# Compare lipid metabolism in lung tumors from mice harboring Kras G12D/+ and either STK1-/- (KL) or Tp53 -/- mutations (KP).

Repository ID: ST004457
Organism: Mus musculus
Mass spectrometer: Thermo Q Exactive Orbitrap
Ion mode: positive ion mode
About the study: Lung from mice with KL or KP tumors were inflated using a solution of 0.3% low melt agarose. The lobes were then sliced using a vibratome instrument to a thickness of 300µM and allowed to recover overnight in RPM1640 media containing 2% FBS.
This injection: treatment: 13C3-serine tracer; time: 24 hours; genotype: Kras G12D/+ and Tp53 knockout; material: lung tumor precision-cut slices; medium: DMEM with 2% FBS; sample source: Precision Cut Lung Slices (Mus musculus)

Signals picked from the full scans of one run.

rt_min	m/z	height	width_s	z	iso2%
12.45	1572.193	2.2e7	6	1	53
12.45	1536.098	1.1e7	6	1	84
12.45	627.535	7.5e6	6	1	14
12.45	786.601	8.7e8	9	1	13
12.45	810.654	4.1e7	8	-	-
12.45	1554.145	1.7e7	6	1	57
12.45	1486.122	9.3e6	5	1	54
12.46	1504.169	3.1e7	6	1	57
12.47	1436.143	1.6e7	5	1	-
12.47	738.543	1.4e7	7	1	-
12.47	1512.098	9.5e6	6	1	55
12.48	718.575	6.1e8	7	1	-
12.48	744.554	1.8e8	7	1	15
12.48	809.653	8.3e7	8	-	-
12.50	676.527	2.3e7	6	1	-
12.51	1438.155	1.3e7	6	1	60
12.51	1507.184	1.1e7	7	1	16
12.52	728.560	9.3e6	8	1	17
12.53	720.589	4.6e8	7	1	9
12.53	836.616	6.5e7	7	1	15
12.53	740.559	1.2e7	7	1	-
12.53	829.678	8.7e6	6	1	17
12.54	794.570	3.6e7	5	1	20
12.56	774.601	5.5e7	6	1	12
12.56	737.585	1.9e7	6	1	11
12.56	732.554	1.7e7	8	1	-
12.57	779.632	8.8e7	6	1	12
12.57	949.796	1.0e7	18	-	-
12.58	744.590	1.3e8	6	1	-
12.58	829.648	2.8e7	6	1	19
12.58	550.629	1.4e7	10	1	-
12.59	702.543	3.3e8	6	1	10
12.60	1404.080	1.0e7	4	1	50
12.61	754.565	1.3e7	4	1	-
12.62	632.525	7.1e6	7	1	13
12.65	706.540	2.1e7	5	1	13
12.65	862.632	9.5e6	17	1	22
12.65	746.606	2.5e8	6	1	11
12.65	608.525	1.3e7	6	1	11
12.66	663.454	2.0e8	5	1	11
12.66	812.616	2.0e8	7	1	14
12.66	704.559	8.2e7	6	1	11
12.66	770.570	4.5e7	6	1	21
12.66	818.606	2.0e7	6	1	-
12.66	680.480	1.4e7	5	1	15
12.69	776.559	1.0e8	6	1	-
12.69	759.638	9.0e7	6	1	14
12.69	796.621	6.7e7	6	1	15
12.71	548.540	2.5e7	5	1	7
12.72	682.540	4.3e7	6	1	11
12.72	566.551	1.9e7	5	1	8
12.73	1524.195	1.2e7	5	1	44
12.73	824.616	8.8e6	6	1	16
12.74	762.601	6.9e8	7	1	12
12.74	794.606	6.9e7	7	1	-
12.74	720.555	1.5e7	6	1	14
12.74	784.583	1.0e7	8	1	-
12.75	794.709	3.0e7	6	1	13
12.76	752.559	3.0e8	6	1	-
12.76	778.575	4.5e7	9	1	12
12.76	820.622	2.1e7	6	1	-
12.76	1514.153	8.7e6	5	1	61
12.78	800.616	1.1e7	12	-	-
12.79	849.764	9.9e7	27	1	18
12.79	728.559	4.1e7	9	1	-
12.79	658.541	3.9e7	5	1	10
12.79	558.509	9.2e6	5	1	7
12.79	732.591	8.9e6	12	1	-
12.79	846.754	9.8e7	31	1	22
12.79	523.472	2.6e7	5	1	8
12.79	770.605	2.3e7	8	1	-
12.79	822.637	2.1e7	6	1	16
12.79	599.610	9.8e6	5	1	-
12.80	581.600	1.0e7	5	1	10
12.82	785.654	1.1e8	7	1	13
12.83	634.541	2.9e7	6	1	10
12.84	754.574	1.4e8	6	1	13
12.85	772.622	3.0e7	11	1	15
12.86	788.617	6.5e8	7	1	13
12.86	746.570	2.6e8	6	1	15
12.86	730.576	1.1e7	10	1	-
12.86	605.550	7.4e6	7	1	12
12.86	1534.179	7.1e6	5	1	56
12.86	1576.226	1.2e7	5	1	51
12.88	808.667	1.1e7	7	1	26
12.88	769.622	8.9e6	7	1	16
12.89	796.585	6.4e7	6	1	27
12.90	838.632	8.2e7	12	1	17
12.90	1599.279	9.6e6	5	1	50
12.91	811.669	1.0e9	7	1	18
12.93	833.651	1.5e7	8	1	17
12.93	761.653	1.3e7	7	1	28
12.95	568.566	1.1e7	5	1	28
12.96	584.525	3.0e7	7	1	8
12.97	549.488	4.1e7	6	1	-
12.97	832.698	1.4e7	7	-	-
12.98	828.692	1.1e7	6	1	19
12.99	923.780	3.2e8	21	1	19
12.99	920.771	2.8e8	15	1	26
12.99	973.796	4.1e7	16	1	-
12.99	971.789	2.9e7	15	1	-
12.99	831.695	2.7e7	7	-	-
12.99	874.768	1.4e7	15	-	-
12.99	641.514	7.9e6	6	1	12
13.00	658.541	6.6e7	6	1	10
13.00	773.653	1.3e7	7	1	17
13.02	970.786	4.1e7	16	-	-
13.02	772.585	1.6e7	9	1	16
13.02	975.802	8.5e6	15	-	-
13.04	787.669	1.6e7	7	1	29
13.04	928.735	8.9e6	13	1	-
13.05	814.632	1.3e8	8	1	12
13.06	837.684	2.3e7	9	1	15
13.06	925.726	9.0e6	13	-	-
13.08	776.616	8.8e6	8	1	13
13.11	634.541	1.2e8	6	1	9
13.11	617.514	3.0e7	5	1	10
13.11	599.503	1.7e7	5	1	8
13.11	639.496	1.0e7	5	1	9
13.11	704.559	9.9e6	6	1	7
13.11	822.601	7.7e6	7	1	22
13.12	746.606	3.6e7	7	-	-
13.12	691.622	2.1e7	15	1	-
13.14	644.598	5.7e7	6	1	10
13.14	684.556	3.4e7	5	1	12
13.14	864.648	1.9e7	8	1	16
13.14	747.609	1.6e7	7	-	-
13.15	610.541	1.5e8	6	1	9
13.15	575.504	9.6e7	5	1	8
13.15	626.587	4.9e7	5	1	9
13.15	799.669	4.1e7	13	1	15
13.15	615.496	1.3e7	5	1	-
13.15	841.651	1.3e7	10	1	-
13.15	790.559	7.9e6	29	-	-
13.15	593.514	7.5e6	5	1	9
13.16	690.618	3.9e7	15	-	-
13.18	840.648	2.5e7	10	-	-
13.21	748.622	2.9e7	7	1	13
13.21	565.567	2.0e7	6	1	8
13.21	802.632	1.0e7	9	1	15
13.22	730.575	6.6e7	6	1	9
13.23	660.556	5.7e7	6	1	10
13.23	780.590	3.6e7	7	1	-
13.24	643.530	1.1e7	6	1	12
13.25	825.684	1.4e7	7	1	16
13.26	824.653	2.5e7	8	1	16
13.26	664.624	1.5e7	5	1	-
13.26	772.622	1.4e7	7	1	-
13.27	904.735	1.6e7	12	1	19
13.27	901.726	1.2e7	10	1	24
13.27	603.572	1.1e7	5	1	8
13.27	784.666	2.8e7	5	1	27
13.27	568.535	1.3e7	5	1	7
13.28	766.655	8.2e6	5	1	33
13.29	636.556	7.6e7	5	1	9
13.30	899.780	4.6e8	23	1	18
13.30	601.519	3.2e7	5	1	10
13.30	732.591	1.7e7	6	1	12
13.30	890.664	1.6e7	6	1	18
13.32	774.637	1.6e7	7	1	14
13.32	782.607	1.2e7	7	1	18
13.33	787.669	3.8e8	6	1	19
13.33	809.651	9.0e6	5	1	-
13.34	686.572	8.3e6	10	-	-
13.34	810.682	4.4e7	5	1	23
13.34	792.671	1.4e7	5	1	23
13.37	771.638	1.2e7	7	1	15
13.39	813.685	1.6e9	8	1	18
13.39	1626.362	1.8e7	6	-	-
13.39	817.696	1.2e7	9	-	-
13.39	576.571	9.6e6	6	1	14
13.39	594.582	8.9e6	6	1	11
13.40	822.740	3.4e7	8	1	14
13.41	1627.366	1.9e7	6	1	23
13.42	816.693	6.2e7	8	-	-
13.42	835.666	3.1e7	13	1	16
13.43	790.633	2.0e7	8	1	14
13.47	898.777	8.6e7	26	-	-
13.47	627.641	2.3e7	5	1	8
13.47	609.631	2.1e7	5	1	8
13.47	866.664	1.9e7	15	1	16
13.51	896.771	3.6e8	25	1	-
13.51	551.503	1.8e8	5	1	7
13.51	586.541	7.6e7	6	1	8
13.51	901.726	1.1e7	11	1	26
13.51	554.513	1.1e7	5	1	7
13.51	858.754	8.9e6	15	1	19
13.51	591.496	7.8e6	6	1	9
13.51	774.601	7.0e6	7	1	13
13.52	662.572	1.4e7	9	-	-
13.53	861.765	9.6e6	14	1	19
13.53	836.697	8.0e6	5	1	29
13.54	816.648	3.0e7	9	1	15
13.59	602.587	2.7e7	6	1	10
13.59	620.598	2.7e7	6	1	10
13.59	830.708	1.2e7	6	1	20
13.60	841.707	2.7e7	8	-	-
13.62	839.700	1.5e8	8	1	-
13.62	812.698	9.2e6	5	-	-
13.62	996.801	7.3e6	23	-	-
